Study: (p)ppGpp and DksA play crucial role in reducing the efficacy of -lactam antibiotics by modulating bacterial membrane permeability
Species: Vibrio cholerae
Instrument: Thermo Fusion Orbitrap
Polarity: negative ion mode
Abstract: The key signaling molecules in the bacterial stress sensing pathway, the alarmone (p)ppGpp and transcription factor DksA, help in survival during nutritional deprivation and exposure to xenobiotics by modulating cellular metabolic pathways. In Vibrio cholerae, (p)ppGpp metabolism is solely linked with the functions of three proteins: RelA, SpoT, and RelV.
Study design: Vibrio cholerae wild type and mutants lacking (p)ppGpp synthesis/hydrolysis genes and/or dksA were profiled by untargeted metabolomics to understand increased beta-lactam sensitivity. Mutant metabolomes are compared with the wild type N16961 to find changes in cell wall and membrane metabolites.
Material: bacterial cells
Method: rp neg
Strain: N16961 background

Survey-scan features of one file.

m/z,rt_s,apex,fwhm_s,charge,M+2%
275.9062,201,9.2e3,81,-,-
101.9408,201,8.3e3,87,-,-
232.9351,201,5.1e3,126,-,-
274.1411,201,4.8e3,7,-,-
174.8871,201,4.2e3,37,-,-
324.8463,201,4.1e3,69,-,-
469.9131,201,4.0e3,34,-,-
191.9289,201,3.9e3,80,-,-
165.8943,201,3.6e3,21,-,-
308.9163,201,3.4e3,18,-,-
174.8290,201,3.0e3,16,-,-
433.8716,201,2.9e3,11,-,-
530.8662,201,2.9e3,14,-,-
214.8925,201,2.7e3,19,-,-
275.8799,203,2.4e4,101,-,-
326.9036,203,1.7e4,78,-,-
90.9954,203,1.2e4,18,-,-
213.8732,203,5.6e3,41,-,-
246.8645,203,4.5e3,94,-,-
330.8994,203,4.3e3,25,-,-
138.9067,203,3.1e3,12,-,-
369.8610,203,2.7e3,48,-,-
127.0025,203,2.5e3,11,-,-
221.8425,205,3.4e4,83,-,-
164.8360,205,2.2e4,62,-,-
310.9312,205,1.5e4,80,-,-
213.0380,205,1.3e4,7,-,-
292.9090,205,9.6e3,78,-,-
163.8468,205,7.7e3,78,-,-
307.8959,205,5.6e3,57,-,-
316.8747,205,4.9e3,74,-,-
157.8629,205,4.4e3,78,-,-
244.9856,205,3.9e3,83,-,-
255.9219,205,3.9e3,37,-,-
243.9471,205,2.7e3,19,-,-
172.8678,207,1.0e4,67,-,-
167.8366,207,6.7e3,65,-,-
169.8335,207,6.6e3,25,-,-
492.8057,207,5.7e3,35,-,-
217.8502,207,5.0e3,28,-,-
